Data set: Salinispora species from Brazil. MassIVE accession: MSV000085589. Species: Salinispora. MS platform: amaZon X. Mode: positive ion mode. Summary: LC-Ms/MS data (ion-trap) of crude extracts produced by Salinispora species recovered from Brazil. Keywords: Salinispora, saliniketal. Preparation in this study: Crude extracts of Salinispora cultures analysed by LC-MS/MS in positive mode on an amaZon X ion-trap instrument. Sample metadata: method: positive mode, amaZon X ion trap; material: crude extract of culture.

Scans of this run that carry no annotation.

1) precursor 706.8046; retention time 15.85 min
380.2799 69
398.3381 590
399.3307 156
560.4155 999
561.3971 314

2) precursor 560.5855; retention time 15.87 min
366.3170 51
380.3132 231
381.2919 105
398.3058 999
399.3013 250
400.3444 50

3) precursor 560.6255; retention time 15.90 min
366.3015 55
367.2751 56
380.3311 215
398.3256 999
399.3153 267
400.3778 93

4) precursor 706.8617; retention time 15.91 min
380.3226 112
398.3306 567
560.4320 999
561.3925 290

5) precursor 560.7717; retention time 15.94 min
366.2885 100
380.3109 256
381.2777 50
398.3231 999
399.3470 226
400.2977 49

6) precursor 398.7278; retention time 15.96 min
209.9806 267
228.9917 76
248.1394 176
253.0475 79
266.0487 999
267.0681 195
342.2732 72
362.3044 60
380.2334 102
383.3247 62

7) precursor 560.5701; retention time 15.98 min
366.3060 45
367.3168 74
380.3317 265
381.3315 61
398.3214 999
399.3140 228
400.3192 40

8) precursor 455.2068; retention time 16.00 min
255.0949 487
267.0716 511
268.1375 692
336.0779 999
336.9499 570
396.0641 626
413.1484 420
419.1753 407
437.0932 850
446.6745 397

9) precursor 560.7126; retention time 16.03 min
366.2589 43
367.3017 41
380.3241 208
381.2891 46
398.3273 999
399.3163 278
400.2826 54

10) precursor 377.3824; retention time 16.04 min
201.0856 143
216.0661 126
258.0858 179
280.0547 151
310.0866 139
317.0826 789
318.0937 485
345.0691 999
351.7419 199
359.1619 769

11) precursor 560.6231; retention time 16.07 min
380.3397 179
381.3314 54
398.3426 999
399.3280 297
400.3575 44

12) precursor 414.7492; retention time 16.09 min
235.2070 208
239.1837 169
251.1740 157
278.9660 210
284.0732 229
285.0782 179
382.2801 397
393.0495 223
396.3042 999
397.2494 506

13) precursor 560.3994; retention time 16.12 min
367.4220 45
379.2769 51
380.3190 182
381.2960 46
397.2939 125
398.3360 999
399.3721 310
558.3383 88
560.4045 88

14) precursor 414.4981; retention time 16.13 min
201.0474 276
239.2018 213
251.2083 191
253.1406 294
257.2332 246
269.1174 476
379.3025 529
382.2947 437
396.3146 999
397.2999 468

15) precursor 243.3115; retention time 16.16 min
216.1096 999

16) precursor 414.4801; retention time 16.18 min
223.0876 277
239.1540 689
257.2012 632
294.1610 433
311.1570 399
379.2419 287
382.3036 999
396.1249 696
396.3334 616
397.1954 963

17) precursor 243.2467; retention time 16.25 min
200.0151 177
215.9917 999

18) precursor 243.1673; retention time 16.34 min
216.0505 999

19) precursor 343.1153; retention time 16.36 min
221.9865 123
240.0401 93
241.0085 190
256.9600 999
259.1378 159
284.2314 70
314.1410 92
324.1322 251
325.1858 150
326.1169 92

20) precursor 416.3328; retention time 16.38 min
242.0538 349
253.1676 999
262.1485 209
265.0438 211
303.1158 211
380.8983 214
388.1773 281
392.1178 305
398.3070 806
399.1337 500

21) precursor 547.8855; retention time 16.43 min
345.1160 456
396.1588 234
411.1486 401
485.1723 312
487.1455 336
502.1317 319
529.1851 430
529.4229 261
530.1711 999
531.2366 614

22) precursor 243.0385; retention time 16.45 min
215.9941 999

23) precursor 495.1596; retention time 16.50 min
332.1046 214
366.0836 297
403.1904 212
404.0494 205
435.1941 252
459.1173 635
476.1866 882
477.1617 999
477.3453 280
478.1667 290

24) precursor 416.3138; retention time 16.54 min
215.1350 369
216.0414 495
269.0524 415
356.1263 316
368.0869 379
384.2236 308
397.3040 432
398.0806 999
398.2868 331
407.1385 532

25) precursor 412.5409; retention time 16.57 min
208.0237 117
210.9925 120
249.1526 335
251.2509 117
341.3077 448
353.1154 165
380.3851 134
394.2585 999
395.2613 248
397.3157 622

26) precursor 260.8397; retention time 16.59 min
242.0755 999
252.5543 432

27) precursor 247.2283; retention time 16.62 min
200.9604 121
201.9567 94
202.1667 40
219.0775 999
219.1914 67

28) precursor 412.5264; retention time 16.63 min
234.1013 310
267.1027 321
341.2825 528
350.1201 309
380.2483 273
394.2442 551
395.2499 641
396.1941 224
397.2587 999
398.2681 254

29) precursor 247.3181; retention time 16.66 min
200.1803 50
202.0900 113
219.0881 999
220.0541 67

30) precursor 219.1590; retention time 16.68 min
200.0254 999

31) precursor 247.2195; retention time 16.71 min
200.1480 99
202.1323 149
218.0227 108
219.0422 999
219.2483 112
228.0861 75

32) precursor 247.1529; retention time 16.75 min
202.0224 42
219.0750 999
228.0857 111

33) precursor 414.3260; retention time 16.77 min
220.0403 465
253.1504 389
301.0906 584
343.2304 834
344.1527 518
355.1951 311
371.1953 327
395.3141 408
396.1682 999
397.1709 402

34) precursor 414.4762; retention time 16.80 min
209.0167 885
256.9608 459
296.6830 451
298.0546 505
343.1796 999
344.2731 619
382.2836 477
396.0919 489
397.1146 481
399.3007 575

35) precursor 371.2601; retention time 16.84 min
241.0483 623
242.0944 52
269.0689 239
297.0423 999
301.1364 77
323.1671 52
353.1327 880
354.1109 145

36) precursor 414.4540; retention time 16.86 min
256.9561 734
262.1234 328
278.0234 212
372.2430 219
378.1078 297
382.2407 266
396.2966 999
396.7733 259
397.1333 314
399.2734 269

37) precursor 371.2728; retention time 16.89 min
241.0545 579
251.0622 43
269.0446 168
297.0533 789
298.0935 113
323.1036 71
353.1061 999
354.1051 136

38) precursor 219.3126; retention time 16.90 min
201.9294 999

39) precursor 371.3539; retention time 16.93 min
224.0175 44
241.0504 858
242.0893 140
268.9869 202
270.0648 50
297.0138 931
353.1065 999
353.2516 71
354.1238 114

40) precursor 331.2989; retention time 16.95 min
201.9920 94
229.1850 246
243.1036 478
246.0306 109
261.0782 999
262.0459 150
301.1483 123
313.0911 96
314.0432 96
315.9920 115

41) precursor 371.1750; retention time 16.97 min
241.0578 814
251.0091 59
269.0740 221
297.0637 766
298.0695 57
323.1052 81
353.1253 999
354.1634 176
361.2418 42

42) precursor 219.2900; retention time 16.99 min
201.0830 999

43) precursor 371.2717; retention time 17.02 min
225.0072 45
241.0486 675
251.0585 60
268.9722 97
297.0865 830
297.9960 71
353.1059 999
354.0680 149

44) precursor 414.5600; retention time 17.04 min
212.0839 100
257.0585 111
297.2106 94
344.2113 116
355.0894 110
382.0402 177
383.3231 99
387.1998 99
396.3067 999
397.2782 523

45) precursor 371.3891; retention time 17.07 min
241.0306 818
242.0329 78
251.0551 103
269.0390 78
287.0742 75
297.0820 999
298.0114 145
324.1298 69
353.1378 844
354.1163 201

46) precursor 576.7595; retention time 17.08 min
204.1455 757
205.0898 64
380.3409 78
396.3383 93
414.3289 111
544.3724 999
545.3763 142
558.3691 972
558.5452 117
559.3889 427

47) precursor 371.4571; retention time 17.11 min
241.0612 965
251.0891 110
258.9818 82
269.0709 175
297.0471 908
323.0924 224
339.1168 134
353.1310 999
354.1202 184
357.1480 102

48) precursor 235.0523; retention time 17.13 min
217.0527 999

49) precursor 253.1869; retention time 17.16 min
234.0858 261
235.0858 999
239.0544 625

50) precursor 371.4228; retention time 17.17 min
224.0375 83
241.0674 723
251.1776 57
269.0787 154
297.0668 997
298.0854 108
343.0853 41
353.1209 999
354.1178 99
357.0530 63

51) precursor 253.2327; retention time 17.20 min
210.0520 226
224.0216 413
235.1481 999

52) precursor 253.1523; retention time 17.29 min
209.9294 999

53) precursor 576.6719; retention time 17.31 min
204.1314 620
205.1220 80
380.3578 60
396.3107 67
398.3724 51
544.3708 964
545.3424 221
558.3705 999
558.5710 151
559.3784 253

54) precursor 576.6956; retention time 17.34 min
204.1536 559
398.2906 47
414.3815 52
488.2432 45
503.3670 44
544.3706 617
545.3243 242
558.3677 999
559.3558 205

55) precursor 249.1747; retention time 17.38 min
231.0545 999

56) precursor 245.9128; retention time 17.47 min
236.6166 999

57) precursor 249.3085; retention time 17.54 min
231.0232 468
234.9279 167
235.4608 999

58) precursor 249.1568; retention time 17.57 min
221.0824 999

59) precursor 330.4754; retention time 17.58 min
200.0742 251
241.9604 349
244.0543 273
284.1481 384
286.0852 299
288.0712 403
294.1766 633
301.1793 308
312.0932 999
313.1336 518

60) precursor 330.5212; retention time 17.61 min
233.0859 220
244.0543 753
247.9910 207
249.9920 523
255.0852 199
260.9917 301
285.9604 318
303.9604 198
312.0519 999
312.2917 986

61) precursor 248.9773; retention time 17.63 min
213.0856 999
220.0801 174
230.8355 460

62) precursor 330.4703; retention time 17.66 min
211.2105 282
244.1484 777
250.1481 366
252.0235 999
295.2059 947
297.8357 460
302.1449 106
312.9581 120

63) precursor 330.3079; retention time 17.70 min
250.0516 212
270.9918 630
276.0537 603
286.8665 999
288.1797 349
306.9611 893
311.1479 314
312.0852 493

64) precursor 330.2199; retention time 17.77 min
204.9603 473
208.9917 392
214.1024 613
246.1170 432
284.0778 425
293.1073 352
295.0856 406
306.6799 591
312.0788 999
313.1458 619

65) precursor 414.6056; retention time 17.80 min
209.1432 228
241.0302 142
342.2220 175
343.2877 391
370.2791 219
371.3788 138
396.1320 180
397.2001 999
398.2386 153
399.2963 259

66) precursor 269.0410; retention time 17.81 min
213.0822 273
233.1055 591
241.1167 146
249.9980 222
251.1655 999
251.3083 65

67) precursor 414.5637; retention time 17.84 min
213.0300 656
220.2421 430
225.0543 584
259.0451 665
270.1794 454
279.0236 429
281.0523 647
343.2357 956
397.1451 999
399.2686 623

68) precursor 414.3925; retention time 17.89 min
238.1174 392
251.1768 259
252.1795 304
269.1502 324
354.2111 240
385.1177 256
396.3073 451
397.1841 999
398.2258 349
399.0582 251

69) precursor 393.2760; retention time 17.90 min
241.1032 45
259.0734 483
260.1114 50
347.1578 70
375.1801 999
376.2339 130
379.3065 161

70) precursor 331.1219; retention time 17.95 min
272.0629 336
285.0068 919
285.2290 305
287.0152 689
289.3358 413
299.0109 424
312.1149 999
313.0574 873
313.2286 248
319.0233 619

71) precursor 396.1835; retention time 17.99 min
253.1438 185
267.1417 110
325.2711 999
326.2731 146
354.2925 322
377.2077 284
378.2550 404
378.3907 97
380.2532 388
381.2422 567

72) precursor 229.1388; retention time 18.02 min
210.2425 999

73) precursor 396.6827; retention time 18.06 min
204.1802 118
211.1247 234
325.2197 999
326.1824 175
354.3973 155
364.0970 132
378.1657 266
379.1620 134
380.2769 392
381.2829 531

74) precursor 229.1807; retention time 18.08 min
200.1737 999
201.1471 73

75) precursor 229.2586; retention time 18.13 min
200.1915 999
210.1791 91

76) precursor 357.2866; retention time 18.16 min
202.9661 288
227.0802 95
238.9417 64
243.0555 47
256.0056 86
256.9689 999
257.1303 99
258.0366 161
321.0899 50
339.0549 65

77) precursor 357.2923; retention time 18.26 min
203.0277 424
229.1166 46
238.9698 93
256.9348 999
257.1270 138
297.0860 135
334.9297 44

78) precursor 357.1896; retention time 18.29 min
203.0339 171
238.9093 179
256.9734 999
280.1478 50
315.1482 117
335.0542 46
339.1315 75
340.3086 137

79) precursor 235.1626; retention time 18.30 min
234.1983 999

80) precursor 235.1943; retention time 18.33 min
235.0545 999

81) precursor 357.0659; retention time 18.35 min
237.9296 81
247.1481 62
256.9581 999
286.0233 58
299.1271 75
301.0859 51
315.8813 78
334.7738 64
338.0520 144
339.1355 81

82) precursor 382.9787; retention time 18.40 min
231.0311 156
253.0683 977
263.0229 168
267.0801 104
281.0343 258
301.0946 232
309.0927 946
335.1441 99
364.1451 111
365.1395 999

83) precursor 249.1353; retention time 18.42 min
201.0226 217
207.0855 193
217.0202 999
217.1757 454
218.1466 190
219.8016 109
224.9912 121
227.9299 121
230.2422 571

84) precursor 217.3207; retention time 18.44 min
202.0539 999

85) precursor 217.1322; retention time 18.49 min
201.8980 435
202.1197 999
202.9283 167

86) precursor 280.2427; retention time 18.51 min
207.9316 75
244.8668 139
262.0906 999
263.0544 86
263.3123 44

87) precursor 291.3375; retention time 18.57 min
212.9388 94
235.1016 999
236.0860 98
249.9610 105

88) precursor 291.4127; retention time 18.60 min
235.1246 999
235.9911 94

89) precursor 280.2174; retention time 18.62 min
200.9592 53
204.9703 53
262.0746 999

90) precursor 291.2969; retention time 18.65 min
231.0232 159
235.0787 999
236.1015 150

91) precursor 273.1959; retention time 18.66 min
243.1148 104
254.0710 999
256.2084 164

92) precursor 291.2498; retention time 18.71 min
203.1483 250
235.0332 999
235.2087 93
274.1479 43

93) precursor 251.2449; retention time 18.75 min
207.1069 999

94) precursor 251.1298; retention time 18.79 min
207.0853 999

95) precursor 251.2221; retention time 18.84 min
203.1160 147
204.8351 133
207.1481 999
215.0547 798
232.0541 316

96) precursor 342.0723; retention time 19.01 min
249.0545 111
263.0545 276
265.0543 97
273.0545 286
291.0235 94
298.8731 190
311.1790 114
323.1026 999
324.1477 172
339.9946 148

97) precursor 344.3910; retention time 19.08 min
241.0546 417
242.0229 337
252.0775 892
278.9920 319
283.3359 509
312.0227 355
312.6794 753
321.0856 597
327.1498 999
330.3041 325

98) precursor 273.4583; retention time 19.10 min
213.0222 725
227.0514 999
237.0276 771
237.2251 468
255.1776 216

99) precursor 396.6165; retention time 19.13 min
209.1195 329
251.1914 365
269.1648 284
283.1794 193
300.0798 170
353.1925 221
365.0512 156
378.2195 264
381.2614 999
382.2646 270

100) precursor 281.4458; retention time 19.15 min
216.9909 371
235.1459 170
252.0230 706
275.9604 999

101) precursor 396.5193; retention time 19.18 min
251.0795 327
255.0233 285
258.1733 242
336.2108 272
337.0448 293
366.2887 393
368.2710 306
379.3541 377
380.2573 382
381.2564 999

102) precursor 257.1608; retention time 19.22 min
213.9920 709
239.1736 999

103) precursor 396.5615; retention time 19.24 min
211.0518 397
212.1392 358
213.1501 507
272.1483 327
289.1169 329
325.2721 897
333.1609 292
378.1866 728
379.2405 503
381.2495 999

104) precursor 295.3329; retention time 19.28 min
207.0332 63
220.9737 103
221.1813 41
239.1234 999
251.1102 321
251.2904 48

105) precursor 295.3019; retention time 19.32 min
221.0245 250
239.1193 999
251.1415 63
252.2106 119

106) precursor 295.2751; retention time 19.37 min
207.2109 144
239.1088 999
251.1051 229

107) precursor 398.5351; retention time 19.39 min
204.0798 224
211.1482 229
212.0956 429
224.1304 290
253.0944 326
271.1021 265
327.2974 973
380.2916 403
382.2162 276
383.2682 999

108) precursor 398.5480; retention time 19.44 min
211.0708 256
213.0914 336
237.1183 142
253.1145 238
327.2544 487
340.3043 130
354.2111 123
382.2587 227
383.2645 999
384.2479 239

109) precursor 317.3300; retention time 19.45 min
216.0829 430
274.1171 999

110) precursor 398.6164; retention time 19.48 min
211.1004 748
223.9834 241
225.2142 265
253.1444 909
271.1399 480
327.2812 625
361.2107 274
381.3553 425
383.2322 999
383.4114 245

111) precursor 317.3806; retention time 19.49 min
215.0834 125
233.0221 249
260.9922 999
261.2243 454
299.0841 124

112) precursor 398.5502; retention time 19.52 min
211.0830 88
213.1171 418
225.0209 73
253.1958 648
327.3274 999
328.3021 413
348.1793 743
380.0288 412
381.2105 456
383.3570 746

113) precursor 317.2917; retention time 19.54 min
222.1168 496
226.1795 634
246.0228 535
257.0643 685
260.9926 446
299.1167 999

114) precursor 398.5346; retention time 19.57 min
209.1172 255
213.0854 249
225.9731 343
253.1455 999
325.2729 162
326.3030 165
327.2747 559
380.0495 630
381.3306 193
383.2892 428

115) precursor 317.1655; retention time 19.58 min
211.0860 409
267.1481 190
274.3046 955
298.0547 817
298.3017 110
299.1974 999

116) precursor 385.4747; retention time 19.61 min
212.9969 62
255.0507 799
256.0566 78
265.0337 51
283.0189 92
311.0612 999
312.0433 123
337.0584 125
367.1622 899
368.1692 65

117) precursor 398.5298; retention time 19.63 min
211.1772 367
220.1168 378
245.2109 351
253.0856 912
327.2724 977
380.1477 685
381.1746 398
382.2465 358
383.3091 999
389.4297 364

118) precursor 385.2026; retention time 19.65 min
255.0607 840
255.2535 57
256.1344 48
265.1007 77
283.1126 140
311.0804 999
312.0900 166
337.1614 139
367.1559 965
368.1741 110
